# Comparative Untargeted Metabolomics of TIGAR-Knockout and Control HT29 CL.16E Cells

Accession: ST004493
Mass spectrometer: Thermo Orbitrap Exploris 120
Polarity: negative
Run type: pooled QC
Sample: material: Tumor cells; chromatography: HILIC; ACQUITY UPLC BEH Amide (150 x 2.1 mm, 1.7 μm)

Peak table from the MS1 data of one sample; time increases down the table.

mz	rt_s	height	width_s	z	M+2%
261.0356	241	8.4e4	13	-	-
154.0873	241	6.9e4	2	-	-
160.0074	241	5.4e5	14	-	-
228.0707	241	4.3e5	8	-	-
323.0669	241	1.7e5	3	-	-
312.1195	241	1.6e5	3	-	-
269.0547	241	1.4e5	3	-	-
170.0823	241	1.1e5	70	-	-
182.0823	241	1.0e5	7	-	-
181.9661	241	9.8e4	2	-	-
200.0928	241	8.5e4	14	-	-
236.0790	241	8.2e4	2	-	-
184.0809	241	7.1e4	9	-	-
336.0160	241	8.8e4	2	-	-
178.0146	241	8.7e4	20	-	-
233.0778	241	8.5e4	3	-	-
254.0434	241	7.9e4	7	-	-
289.0299	242	2.0e5	13	-	-
330.0663	242	1.3e5	10	-	-
182.9749	242	1.3e5	46	-	-
273.0732	242	3.3e5	9	1	-
260.0423	242	1.1e5	3	-	-
366.0259	242	9.8e4	2	-	-
184.0616	243	2.3e5	8	-	-
271.0726	243	1.3e5	3	-	-
161.0218	243	9.6e4	4	-	-
238.0832	243	2.1e5	2	-	-
330.0605	243	9.9e4	6	-	-
152.0024	243	7.1e4	5	-	-
152.0718	244	1.3e5	8	-	-
316.0818	244	7.3e4	6	-	-
160.0377	244	1.9e5	4	-	-
342.0249	244	1.8e5	4	-	-
286.9780	245	3.7e5	7	-	-
184.9754	245	1.1e5	2	-	-
218.1035	245	6.6e5	2	-	-
290.0454	245	3.8e5	4	1	-
233.0668	245	1.3e5	6	-	-
209.0126	245	1.1e5	2	-	-
309.0826	245	7.7e4	6	-	-
173.0820	246	2.9e5	2	-	-
291.0293	246	2.6e5	5	-	-
346.0805	246	9.6e4	7	-	-
381.0713	246	9.4e4	3	-	-
168.0779	246	2.0e5	4	-	-
195.8110	246	1.1e5	2	-	-
167.0021	246	7.7e4	5	-	-
273.0187	246	6.9e4	5	-	-
345.0593	246	1.7e5	5	-	-
326.0564	246	9.0e4	2	-	-
390.1068	246	7.1e4	5	-	-
265.0943	247	2.3e5	2	-	-
160.0377	247	1.7e5	3	-	-
166.0510	247	7.8e4	13	-	-
301.0708	247	1.6e5	5	-	-
242.0502	247	9.6e4	26	-	-
324.0333	247	7.9e4	3	-	-
351.0614	248	1.4e5	3	-	-
232.9247	248	1.1e5	3	-	-
223.9872	248	7.6e4	7	-	-
224.0232	248	1.8e5	3	-	-
180.9908	248	1.1e5	4	-	-
327.1307	248	9.5e4	2	-	-
240.0279	248	8.8e4	3	-	-
200.1657	248	7.9e4	2	-	-
316.0974	248	6.0e5	2	1	-
221.0667	248	1.7e5	5	-	-
177.0406	248	1.7e5	5	-	-
282.1098	248	1.6e5	2	-	-
244.1554	248	1.2e5	2	-	-
342.0777	248	1.0e5	2	-	-
180.0340	248	9.9e4	3	-	-
189.0769	248	7.2e4	5	-	-
231.0276	249	5.9e5	4	-	-
316.0609	249	2.2e5	3	-	-
257.0430	249	1.6e5	6	-	-
398.1041	249	1.1e5	4	-	-
371.1041	249	1.1e5	4	-	-
208.9346	249	9.6e4	4	-	-
298.0517	249	8.5e4	2	-	-
214.0719	249	7.3e4	6	-	-
240.0185	249	5.6e5	2	-	-
157.0255	249	1.1e5	5	-	-
242.0784	249	3.5e5	3	-	-
200.0564	249	2.8e5	2	-	-
202.0358	249	2.4e5	7	-	-
380.1304	249	2.4e5	2	-	-
292.1036	249	1.1e5	2	-	-
362.1197	249	1.1e5	2	-	-
296.0737	250	6.4e5	4	-	-
357.1087	250	2.2e5	6	-	-
156.0667	250	9.1e4	5	-	-
152.9959	250	5.0e5	3	-	-
287.0522	250	2.3e5	5	-	-
271.0728	250	9.2e4	3	-	-
315.0233	250	9.1e4	4	-	-
173.0569	250	7.9e4	4	-	-
392.0394	250	3.2e5	2	-	-
267.0253	250	2.4e5	2	-	-
324.0505	250	2.4e5	2	-	-
182.9968	250	2.1e5	2	-	-
158.0459	250	1.6e5	10	1	-
344.0349	250	1.6e5	5	-	-
255.0610	250	1.4e5	4	-	-
254.6978	250	1.1e5	3	-	-
171.0066	250	1.0e5	2	-	-
225.0447	250	8.7e4	6	-	-
182.0936	250	8.0e4	4	-	-
215.0135	250	8.0e4	5	-	-
371.0873	250	7.8e4	3	-	-
229.0289	250	7.5e4	3	-	-
270.0732	251	6.3e5	3	-	-
212.0751	251	4.4e5	336	-	-
165.0280	251	2.1e5	3	-	-
158.0095	251	1.2e5	3	-	-
344.9676	251	9.8e4	1	-	-
390.1335	251	7.9e4	3	-	-
370.0576	251	6.8e4	2	-	-
260.0711	251	3.7e5	3	-	-
273.0630	251	2.0e5	7	-	-
380.0742	251	1.9e5	3	-	-
223.0361	251	1.8e5	23	-	-
268.0574	251	1.5e5	3	-	-
181.9661	251	1.2e5	3	-	-
188.0930	251	9.6e4	21	-	-
353.1461	251	4.8e5	14	-	-
285.0189	251	7.9e4	6	-	-
249.0220	252	3.5e5	3	-	-
286.9780	252	2.3e5	3	-	-
289.0503	252	1.3e5	2	-	-
310.9961	252	7.0e4	4	-	-
291.0770	252	6.9e4	3	-	-
151.0614	252	1.1e5	3	-	-
151.0071	252	9.2e4	2	-	-
234.6966	252	7.6e4	4	-	-
241.0119	252	4.4e5	3	1	-
379.0986	252	2.4e5	2	1	-
313.0345	252	1.9e5	3	-	-
259.1300	252	1.7e5	3	-	-
208.0286	253	1.9e5	3	-	-
160.0377	253	1.9e5	3	-	-
161.0218	253	8.6e4	11	-	-
227.9368	253	1.2e5	3	-	-
295.0245	253	1.1e5	12	-	-
292.0110	253	3.2e5	2	-	-
265.0830	253	2.0e5	3	-	-
200.9497	253	1.6e5	3	-	-
281.0815	253	1.3e5	3	-	-
152.9864	254	4.1e5	2	-	-
166.9963	254	2.9e5	3	-	-
313.9929	254	1.5e5	3	-	-
216.0626	254	1.3e5	2	-	-
344.9753	254	9.2e4	2	-	-
313.0182	254	9.1e4	2	-	-
319.0253	254	2.2e5	11	-	-
175.0249	254	1.9e5	2	-	-
348.0867	254	7.5e4	5	-	-
351.0612	254	2.9e5	3	-	-
245.1143	255	9.8e4	2	-	-
201.0881	255	7.1e4	3	-	-
165.0405	255	6.7e5	21	-	-
342.0368	255	1.2e5	7	-	-
175.0613	255	1.1e5	4	-	-
298.0701	256	5.2e5	2	1	43
262.0932	256	2.3e5	3	-	-
218.1035	256	2.1e5	2	-	-
371.1040	256	1.7e5	2	-	-
273.0385	256	1.5e5	2	-	-
334.0349	256	1.3e5	5	-	-
325.0888	256	1.1e5	2	-	-
345.0591	256	9.8e4	3	-	-
210.9318	256	8.5e4	3	-	-
231.0623	256	7.2e4	2	-	-
171.0775	256	6.9e4	3	-	-
208.9347	256	1.9e5	2	-	-
398.1041	256	1.3e5	2	-	-
210.0080	256	1.2e5	2	-	-
250.9823	256	1.1e5	2	-	-
290.9584	257	9.3e4	2	-	-
306.0402	257	2.6e5	7	-	-
268.0577	258	1.3e5	5	-	-
206.9888	258	8.9e4	3	-	-
166.9963	258	3.4e5	3	-	-
332.9921	258	3.0e5	2	1	22
153.0307	258	1.3e5	4	-	-
313.0181	258	1.2e5	2	-	-
200.9498	258	1.1e5	3	-	-
227.9369	258	7.8e4	2	-	-
243.0624	258	4.0e5	3	-	-
159.0663	258	1.4e5	10	-	-
326.0432	259	2.0e5	4	1	-
354.1496	259	8.4e4	14	-	-
245.1144	259	1.6e5	3	-	-
191.0674	259	8.3e4	4	-	-
193.0732	259	6.8e4	3	-	-
246.0733	260	2.6e5	3	-	-
392.1670	260	1.5e5	3	-	-
230.0783	260	9.7e4	5	-	-
371.0877	260	6.9e4	3	-	-
184.0728	260	2.0e5	3	-	-
282.0498	260	2.0e5	2	1	30
332.1101	260	1.1e5	4	-	-
312.0702	260	8.1e4	2	-	-
376.1177	260	8.0e4	4	-	-
293.0451	260	4.1e5	11	-	-
324.0273	260	2.7e5	3	-	-
173.9867	260	2.0e5	4	-	-
332.0201	260	1.1e5	3	-	-
154.0259	260	8.3e4	12	-	-
196.0728	260	7.7e4	3	-	-
240.0283	260	7.5e4	8	-	-
313.1155	261	2.1e5	3	-	-
241.0119	261	1.7e5	2	-	-
160.0378	261	1.5e5	2	-	-
324.0509	261	3.0e5	3	-	-
276.0736	261	1.1e5	5	1	-
236.9529	261	7.4e4	12	-	-
285.0939	262	1.2e5	2	-	-
160.0253	262	1.2e5	13	-	-
220.0829	262	8.3e4	6	-	-
221.0668	262	5.7e5	4	1	-
265.0831	262	2.9e5	3	1	-
371.1041	262	2.8e5	8	1	38
208.9347	262	2.6e5	7	-	-
250.9821	262	2.1e5	7	-	-
277.0499	262	1.6e5	4	-	-
210.9318	262	1.3e5	7	-	-
300.0674	262	1.2e5	9	-	-
158.0573	262	1.1e5	5	-	-
194.0339	262	1.1e5	6	-	-
291.0657	262	1.0e5	5	-	-
286.9120	262	1.0e5	6	-	-
180.8405	262	9.1e4	10	-	-
188.0566	262	8.8e4	3	-	-
252.9789	262	8.5e4	8	-	-
332.0588	262	8.4e4	6	-	-
159.0414	262	7.7e4	8	-	-
189.0406	262	7.6e4	12	-	-
301.0520	262	7.0e4	8	-	-
195.9059	262	2.0e5	8	-	-
308.0426	262	1.6e5	2	-	-
188.0001	262	9.9e4	2	-	-
189.0768	262	7.1e4	5	-	-
160.0616	263	2.1e5	6	-	-
272.8833	263	1.7e5	7	-	-
319.0148	263	1.2e5	8	-	-
159.0096	263	1.0e5	35	-	-
224.0232	263	1.9e5	5	-	-
173.0092	263	1.2e5	2	-	-
259.0131	263	1.2e5	3	-	-
346.0811	263	7.0e4	3	-	-
203.0563	263	1.3e5	5	-	-
175.0250	263	9.6e4	7	-	-
195.9924	263	8.1e4	5	-	-
308.0563	263	7.8e4	5	-	-
163.0250	264	5.9e5	7	-	-
306.0841	264	7.2e4	13	-	-
159.0300	264	1.2e5	17	-	-
297.0397	264	9.9e4	3	-	-
293.0292	265	1.0e5	7	-	-
398.1042	265	2.0e5	8	-	-
177.0406	265	2.0e5	9	-	-
342.0776	265	1.3e5	8	-	-
200.1293	266	6.5e5	3	1	-
243.0625	266	4.2e5	3	1	-
393.0717	266	2.0e5	4	-	-
366.1088	266	1.4e5	3	-	-
361.0066	266	1.3e5	5	-	-
365.0894	266	9.6e4	3	-	-
171.0066	266	9.5e4	5	-	-
267.0298	266	9.3e4	4	-	-
174.0773	266	8.6e4	2	-	-
328.1072	266	7.2e4	2	-	-
367.1049	266	5.5e5	3	1	-
208.0287	266	2.2e5	10	1	-
150.9708	266	1.4e5	2	-	-
278.9814	266	1.3e5	3	-	-
378.0961	266	7.1e4	3	-	-
245.1145	266	2.8e5	3	-	-
283.0300	266	1.2e5	4	-	-
154.0146	266	7.1e4	3	-	-
166.9752	267	1.7e5	3	-	-
156.0668	267	2.7e5	3	1	-
182.9727	267	1.2e5	25	-	-
366.1666	267	9.9e4	51	-	-
297.0399	268	2.0e5	2	-	-
280.5424	268	3.8e5	4	2	-
324.0274	268	3.3e5	3	1	-
346.0086	268	7.4e4	3	-	-
256.0399	269	2.1e5	6	-	-
156.9599	269	1.6e5	4	-	-
337.0174	269	1.6e5	4	-	-
200.9498	269	1.2e5	4	-	-
385.0012	269	2.3e5	9	-	-
218.1035	270	1.5e5	1	-	-
215.1039	270	1.8e5	57	-	-
245.0781	270	1.4e5	3	-	-
242.1149	270	1.2e5	3	-	-
359.0498	271	1.9e5	10	-	-
351.0613	271	1.6e5	9	-	-
343.1255	271	1.0e5	2	-	-
204.9135	271	8.2e4	19	-	-
204.0514	271	4.5e5	2	-	-
211.0014	271	3.1e5	21	-	-
185.0456	271	2.1e5	8	-	-
272.8833	271	1.9e5	5	-	-
256.0593	271	1.5e5	5	-	-
358.0321	272	3.6e5	6	-	-
233.9244	272	6.8e4	5	-	-
203.0562	272	1.9e5	4	-	-
350.1229	272	1.7e5	3	-	-
314.1471	272	1.4e5	3	-	-
160.0378	272	1.4e5	5	-	-
233.0779	272	1.2e5	3	-	-
260.0712	272	1.2e5	3	-	-
340.0582	272	1.1e5	2	-	-
189.0768	272	8.5e4	2	-	-
228.0282	272	7.6e4	3	-	-
161.0219	272	7.2e4	6	-	-
222.0984	273	4.7e5	3	1	-
258.0746	273	4.3e5	3	-	-
231.0987	273	4.0e5	3	1	-
245.0434	273	3.0e5	3	-	-
209.0668	273	2.2e5	3	-	-
213.0172	273	1.6e5	7	-	-
247.0403	273	1.1e5	3	-	-
315.0212	273	9.6e4	5	-	-
193.0077	273	8.9e4	27	-	-
319.0437	273	8.2e4	10	-	-
233.0242	273	7.7e4	3	-	-
338.0562	273	8.7e4	7	-	-
232.9248	274	4.2e5	6	-	-
208.9347	274	3.1e5	3	-	-
286.9120	274	1.4e5	3	-	-
346.0323	274	1.2e5	3	-	-
325.0546	274	1.0e5	2	-	-
288.0294	274	1.0e5	3	-	-
278.0882	274	5.8e5	3	1	-
314.0650	274	5.0e5	3	1	36
371.1041	274	3.2e5	3	-	-
275.0348	274	3.2e5	7	1	-
218.1035	274	2.6e5	4	-	-
250.9819	274	2.3e5	4	-	-
274.0504	274	2.2e5	5	1	-
398.1042	274	1.7e5	4	1	-
176.8435	274	1.5e5	17	-	-
210.9317	274	1.3e5	3	-	-
300.0673	274	1.3e5	3	-	-
342.0774	274	1.2e5	4	-	-
373.1009	274	1.2e5	3	-	-
202.0358	274	1.1e5	6	-	-
298.0701	274	1.1e5	4	-	-
256.9613	274	1.0e5	10	-	-
252.9788	274	9.5e4	4	-	-
202.0722	274	9.2e4	5	-	-
293.0292	274	8.6e4	4	-	-
341.0833	274	8.2e4	3	-	-
262.0932	274	7.7e4	4	-	-
269.0545	274	7.5e4	4	-	-
345.0592	274	7.1e4	3	-	-
292.0609	274	4.0e5	4	-	-
186.0408	274	2.4e5	2	-	-
260.0781	274	7.7e4	4	-	-
294.0405	274	6.9e4	8	-	-
296.0192	275	1.1e5	4	-	-
198.0964	275	7.4e4	50	-	-
288.0832	275	6.9e4	3	-	-
192.0514	275	1.1e5	6	-	-
171.0065	275	7.2e4	3	-	-
398.1229	275	7.0e4	7	-	-
165.0340	275	6.6e5	2	-	-
167.9973	275	6.0e5	5	-	-
186.0772	275	2.1e5	21	-	-
191.0197	275	1.2e5	5	-	-
192.0878	275	9.6e4	4	-	-
313.1196	275	9.2e4	9	-	-
267.0543	275	9.1e4	10	-	-
208.0462	275	8.8e4	8	-	-
182.0225	275	8.1e4	6	-	-
162.0410	275	7.7e4	3	-	-
363.1112	275	7.1e4	32	-	-
330.0801	276	1.8e5	6	-	-
182.9536	276	1.2e5	37	-	-
280.1039	276	6.0e5	13	-	-
290.0882	276	2.5e5	5	1	-
220.0828	276	1.5e5	5	-	-
352.0637	276	1.2e5	4	-	-
158.0460	276	8.6e4	8	-	-
286.0677	276	3.2e5	5	-	-
349.0816	276	9.1e4	4	-	-
210.0384	277	1.2e5	6	-	-
384.1521	277	5.8e5	2	1	-
381.0717	277	7.4e4	3	-	-
281.1071	277	7.3e4	13	-	-
282.0424	278	5.1e5	5	2	-
211.9967	278	5.1e5	2	-	-
153.9912	278	1.6e5	2	-	-
337.0173	278	1.4e5	6	-	-
295.0857	278	1.0e5	19	-	-
283.0686	278	9.7e4	4	-	-
